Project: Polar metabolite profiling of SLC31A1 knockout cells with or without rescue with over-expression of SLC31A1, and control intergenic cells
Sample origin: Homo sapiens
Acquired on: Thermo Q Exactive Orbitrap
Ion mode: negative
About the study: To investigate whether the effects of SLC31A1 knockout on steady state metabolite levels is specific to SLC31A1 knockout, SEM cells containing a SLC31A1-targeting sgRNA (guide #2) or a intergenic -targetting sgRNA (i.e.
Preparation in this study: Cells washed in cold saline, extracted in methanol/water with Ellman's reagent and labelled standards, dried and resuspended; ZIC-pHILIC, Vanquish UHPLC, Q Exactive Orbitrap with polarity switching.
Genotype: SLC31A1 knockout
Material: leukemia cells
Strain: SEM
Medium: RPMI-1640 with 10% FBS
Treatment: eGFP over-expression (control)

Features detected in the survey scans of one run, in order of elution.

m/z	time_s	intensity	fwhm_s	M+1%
250.007	617	8.2e5	11	-
364.070	617	7.9e5	19	-
755.076	617	6.6e5	14	-
117.929	617	6.1e5	41	-
232.925	617	5.9e5	3	-
277.931	617	5.8e5	8	-
321.064	617	5.5e5	6	-
327.985	617	5.5e5	10	-
313.045	617	5.3e5	9	-
222.062	617	5.1e5	11	-
260.934	617	5.0e5	12	-
291.053	617	4.8e5	7	-
124.007	617	3.3e5	8	-
317.032	617	3.2e5	10	-
316.048	617	3.1e5	6	-
186.038	617	3.1e5	10	-
140.965	617	3.0e5	10	-
318.052	619	3.3e5	10	-
103.040	619	1.9e6	11	-
302.534	619	1.5e6	13	8
73.030	619	1.3e6	13	-
613.141	619	9.9e5	13	20
350.861	619	4.0e5	9	-
377.054	619	3.7e5	10	-
277.959	619	3.6e5	11	-
216.854	619	3.2e5	18	-
246.955	621	3.4e6	11	-
184.955	621	2.1e6	11	-
304.056	621	1.6e6	7	32
319.048	621	1.3e6	10	12
173.026	621	7.7e5	18	-
202.072	621	7.4e5	24	-
403.969	621	6.3e5	10	23
216.944	621	5.2e5	8	-
361.018	622	8.7e5	9	-
268.916	622	7.9e5	10	-
154.947	622	6.6e5	33	-
198.954	622	6.5e5	40	-
147.035	622	6.5e5	13	-
168.991	622	5.7e5	11	-
381.014	622	5.4e5	9	-
169.012	622	5.1e5	11	-
258.038	622	4.6e5	12	-
248.041	622	4.5e5	13	-
217.035	622	4.0e5	22	-
421.980	622	3.3e5	5	-
389.986	622	3.1e5	16	-
458.903	624	1.2e6	19	26
127.999	624	5.0e5	22	-
468.959	624	3.0e5	11	40
372.971	625	1.2e6	13	12
114.056	625	8.1e5	37	-
273.942	625	5.2e5	10	-
371.975	625	4.4e5	10	-
405.029	625	4.2e5	10	-
337.041	625	3.2e5	11	-
460.901	627	5.7e5	19	16
383.047	627	3.9e6	13	15
401.058	627	2.9e6	14	13
85.030	627	2.5e6	24	-
294.993	627	1.3e6	12	-
447.959	627	1.2e6	6	26
127.004	627	1.1e6	10	-
152.981	627	7.6e5	21	-
465.970	627	7.0e5	10	-
308.956	627	6.6e5	14	-
272.935	627	6.2e5	5	16
157.014	627	5.7e5	14	-
249.025	627	5.0e5	13	-
487.021	627	4.9e5	11	14
313.004	627	4.3e5	16	-
210.934	627	4.0e5	16	-
343.029	627	3.9e5	8	-
423.040	627	3.6e5	6	-
321.001	627	3.4e5	15	-
281.028	627	3.3e5	8	-
294.831	627	3.3e5	20	-
99.009	629	4.1e6	14	-
364.057	629	3.1e6	3	-
335.043	629	3.0e6	3	12
331.072	629	2.9e6	3	-
173.009	629	2.8e6	22	10
182.059	629	2.7e6	6	-
381.048	629	2.4e6	3	8
136.892	629	2.3e6	6	-
145.062	629	2.1e6	6	-
362.042	629	1.9e6	5	-
319.048	629	1.9e6	3	-
366.057	629	1.8e6	3	-
244.059	629	1.8e6	3	-
291.053	629	1.6e6	5	-
353.053	629	1.6e6	3	-
295.885	629	1.5e6	3	-
426.057	629	1.4e6	10	-
217.016	629	1.3e6	11	-
394.987	629	1.3e6	10	-
297.883	629	1.2e6	3	-
229.976	629	1.0e6	3	-
364.070	629	9.2e5	4	-
138.986	629	8.0e5	5	-
218.030	629	7.9e5	40	-
305.032	629	7.8e5	5	-
135.895	629	7.7e5	8	-
229.986	629	7.4e5	4	-
586.993	629	7.3e5	9	37
334.047	629	6.9e5	4	-
380.052	629	6.9e5	3	-
245.030	629	6.5e5	13	-
362.054	629	6.5e5	4	-
397.043	629	6.4e5	4	-
293.052	629	6.2e5	10	-
166.054	629	6.2e5	53	-
382.080	629	6.2e5	5	-
425.004	629	5.8e5	8	-
333.028	629	5.0e5	5	-
346.057	629	4.9e5	4	-
168.012	629	4.5e5	6	-
276.073	629	4.3e5	4	-
232.925	629	4.3e5	3	-
352.057	629	4.2e5	3	-
274.057	629	4.2e5	6	-
235.046	629	4.0e5	6	-
416.947	629	3.7e5	3	-
275.058	629	3.3e5	14	-
80.012	629	3.2e5	32	-
792.934	629	3.2e5	5	-
154.996	629	3.1e5	6	-
366.987	629	3.1e5	6	-
374.054	629	3.1e5	3	-
419.068	630	9.1e5	14	-
229.944	630	7.3e5	18	-
226.950	630	4.4e5	13	-
112.012	630	3.9e5	21	-
83.014	632	1.1e6	19	-
240.051	632	5.0e5	16	-
142.999	632	4.8e5	24	-
378.998	632	3.2e5	8	-
381.005	632	3.0e5	8	-
345.027	633	7.0e5	11	-
251.041	633	1.6e6	13	10
200.950	633	1.6e6	21	-
127.004	633	1.6e6	6	-
361.022	633	9.6e5	14	-
440.998	633	8.8e5	10	18
463.954	633	6.5e5	16	33
130.999	633	5.1e5	30	-
417.053	633	4.9e5	9	22
113.024	633	3.0e5	16	-
262.950	635	3.8e5	11	-
415.037	635	3.5e6	9	11
164.028	635	2.3e6	13	-
399.042	635	1.0e6	11	12
437.019	635	9.4e5	10	23
242.945	635	7.1e5	12	-
459.001	635	6.9e5	8	20
304.946	635	5.7e5	12	-
421.024	635	5.2e5	10	-
378.036	635	4.5e5	18	-
231.027	635	4.5e5	10	-
96.985	635	3.4e5	49	-
135.986	635	3.0e5	37	-
228.996	637	1.7e6	13	9
245.939	637	1.3e6	12	29
310.988	637	1.2e6	11	9
233.011	637	1.1e6	12	-
189.021	637	8.9e5	16	-
118.999	637	8.7e5	14	-
438.983	637	5.4e5	6	-
165.029	637	5.1e5	13	-
100.040	637	5.0e5	22	-
116.035	637	4.2e5	24	-
388.966	637	3.9e5	14	-
456.993	637	3.7e5	10	-
479.949	637	3.0e5	14	-
379.033	638	2.0e6	16	-
602.988	638	1.2e6	8	27
127.004	638	1.2e6	6	-
503.056	638	1.1e6	3	20
266.998	638	7.8e5	10	-
154.947	638	5.9e5	13	-
246.938	638	5.0e5	10	-
389.018	638	3.9e5	9	-
791.940	638	3.8e5	14	-
453.994	640	2.5e6	10	18
156.960	640	4.7e5	14	-
641.945	641	7.7e5	8	30
302.052	641	7.1e5	14	-
205.035	641	5.2e5	11	-
272.883	641	4.8e5	8	-
88.988	641	4.0e5	8	-
232.925	641	3.8e5	6	-
263.041	641	3.7e5	11	-
138.986	641	3.2e5	18	-
229.012	643	6.1e5	11	-
369.031	643	4.8e5	8	-
197.977	643	4.3e5	14	-
110.025	643	3.9e5	43	-
274.872	644	4.3e5	6	-
394.031	645	2.6e6	11	-
103.004	645	1.8e6	11	-
